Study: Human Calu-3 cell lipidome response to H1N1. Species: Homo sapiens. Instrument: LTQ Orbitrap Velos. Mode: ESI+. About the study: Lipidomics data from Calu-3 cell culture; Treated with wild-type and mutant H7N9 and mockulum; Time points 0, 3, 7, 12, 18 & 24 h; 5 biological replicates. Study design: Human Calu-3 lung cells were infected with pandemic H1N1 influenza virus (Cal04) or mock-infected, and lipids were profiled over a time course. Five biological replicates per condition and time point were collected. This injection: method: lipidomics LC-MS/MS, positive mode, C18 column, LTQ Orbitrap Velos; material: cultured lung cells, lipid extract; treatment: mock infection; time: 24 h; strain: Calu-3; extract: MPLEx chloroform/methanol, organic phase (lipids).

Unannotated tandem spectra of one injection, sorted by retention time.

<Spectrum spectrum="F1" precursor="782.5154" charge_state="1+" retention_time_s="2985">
<peak_mz>184.105 184.991 186.150 260.122 472.456 491.365 509.595 583.593 599.483 601.547 678.327 681.632 684.699 700.215 728.554 764.396</peak_mz>
<int>100 21 17 11 16 10 5 66 18 15 3 45 6 8 16 19</int>
</Spectrum>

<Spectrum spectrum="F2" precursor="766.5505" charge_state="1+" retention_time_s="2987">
<peak_mz>184.102 185.010 186.151 341.383 375.237 403.401 431.293 444.388 475.414 476.347 504.365 532.135 584.452 595.648 606.603 610.285 623.568 625.542 626.548 629.734 668.474 705.600 707.469 708.483 720.641 734.549 748.598 749.653</peak_mz>
<int>70 12 4 5 8 16 4 5 4 7 4 4 5 4 4 5 4 100 6 5 9 7 11 10 6 4 42 65</int>
</Spectrum>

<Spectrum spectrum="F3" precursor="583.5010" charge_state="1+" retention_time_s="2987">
<peak_mz>91.053 93.069 95.084 97.064 97.100 105.069 107.084 109.100 117.068 119.084 121.100 123.115 131.084 133.099 135.115 145.099 147.115 149.130 159.115 175.146 203.176 219.171 279.264 285.217 491.453 509.462 565.487 583.500</peak_mz>
<int>18 23 39 22 15 16 22 22 7 17 32 11 11 13 25 9 8 9 5 7 12 14 100 11 6 7 8 51</int>
</Spectrum>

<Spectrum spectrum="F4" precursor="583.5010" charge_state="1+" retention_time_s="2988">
<peak_mz>131.011 135.046 151.112 161.120 187.128 201.192 203.178 219.217 225.242 239.244 267.220 269.250 277.247 279.219 285.280 287.223 297.222 373.267 385.324 425.370 453.368 491.417 492.596 493.734 510.599 528.247 565.576 566.452</peak_mz>
<int>4 6 5 4 4 6 15 5 6 4 10 14 8 100 23 7 10 6 4 10 4 41 8 7 6 8 43 11</int>
</Spectrum>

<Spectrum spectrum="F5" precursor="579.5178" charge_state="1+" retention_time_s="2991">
<peak_mz>93.069 95.084 96.088 97.100 98.103 107.084 109.100 110.103 111.115 121.100 122.103 123.115 124.119 135.115 136.118 137.131 138.134 149.130 150.134 151.146 163.146 165.161 239.233 240.237 248.242 265.249 266.252 579.517</peak_mz>
<int>6 85 26 36 11 7 54 21 15 21 8 27 12 22 10 11 6 12 6 8 6 6 12 12 6 17 18 100</int>
</Spectrum>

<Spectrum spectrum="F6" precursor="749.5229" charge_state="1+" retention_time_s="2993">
<peak_mz>184.030 185.044 186.019 339.299 360.366 364.397 365.286 390.335 391.285 393.296 419.338 493.396 496.384 497.502 563.591 564.589 577.547 608.742 623.364 651.543 689.621 690.585 691.664 693.482 706.400 730.707 731.618 732.599</peak_mz>
<int>100 11 4 5 7 9 8 13 11 7 3 3 3 4 7 67 89 7 3 9 5 3 3 3 4 12 49 5</int>
</Spectrum>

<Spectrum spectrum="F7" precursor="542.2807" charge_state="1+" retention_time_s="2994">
<peak_mz>203.073 256.022 269.265 287.273 330.189 343.399 392.157 441.291 455.446 467.152 481.814 510.474 523.645 524.506 535.154</peak_mz>
<int>6 6 25 47 13 6 3 100 7 4 15 4 67 45 5</int>
</Spectrum>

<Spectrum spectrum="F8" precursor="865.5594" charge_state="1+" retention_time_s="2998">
<peak_mz>183.947 281.252 289.249 386.414 527.235 540.702 555.224 567.395 577.519 586.632 619.889 635.506 675.652 680.438 724.728 742.076 756.736 784.024 788.640 803.552 805.827 809.648 822.708 835.466 836.492 837.660 847.812 848.744</peak_mz>
<int>18 16 10 8 7 10 13 10 10 7 10 8 43 18 14 9 13 15 21 9 8 11 16 8 13 8 100 19</int>
</Spectrum>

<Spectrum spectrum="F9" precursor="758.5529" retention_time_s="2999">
<peak_mz>183.989 184.979 186.096 341.085 390.261 477.241 495.425 496.325 503.323 508.680 516.363 617.551 699.669 739.914 740.668</peak_mz>
<int>100 14 5 3 2 4 3 3 5 3 3 5 4 3 7</int>
</Spectrum>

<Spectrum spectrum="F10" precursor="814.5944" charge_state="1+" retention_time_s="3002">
<peak_mz>184.135 367.077 378.265 388.910 413.718 503.809 504.514 520.776 540.289 556.382 596.607 597.586 642.761 644.696 667.580 682.047 736.978 755.620 759.172 792.034 796.710</peak_mz>
<int>100 17 20 8 15 20 27 13 6 12 76 45 21 7 15 13 5 82 12 7 53</int>
</Spectrum>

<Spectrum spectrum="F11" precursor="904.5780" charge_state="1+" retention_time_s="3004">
<peak_mz>237.199 282.056 286.257 323.289 457.346 536.289 538.586 560.747 577.497 603.624 605.610 609.516 631.587 632.518 656.501 660.373 706.636 716.610 732.554 764.622 843.198 845.693 846.567 848.549 860.727 868.951 886.654 887.795</peak_mz>
<int>14 8 6 20 12 37 7 25 7 33 49 16 6 7 7 36 12 12 15 7 11 28 21 20 25 14 65 100</int>
</Spectrum>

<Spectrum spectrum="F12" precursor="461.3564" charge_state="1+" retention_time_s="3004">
<peak_mz>99.035 113.079 141.053 149.052 155.127 287.290 289.088 289.723 301.349 303.151 307.263 321.250 377.227 405.285 443.534 445.447 461.350</peak_mz>
<int>19 5 65 4 46 2 100 4 3 93 19 14 3 2 10 2 6</int>
</Spectrum>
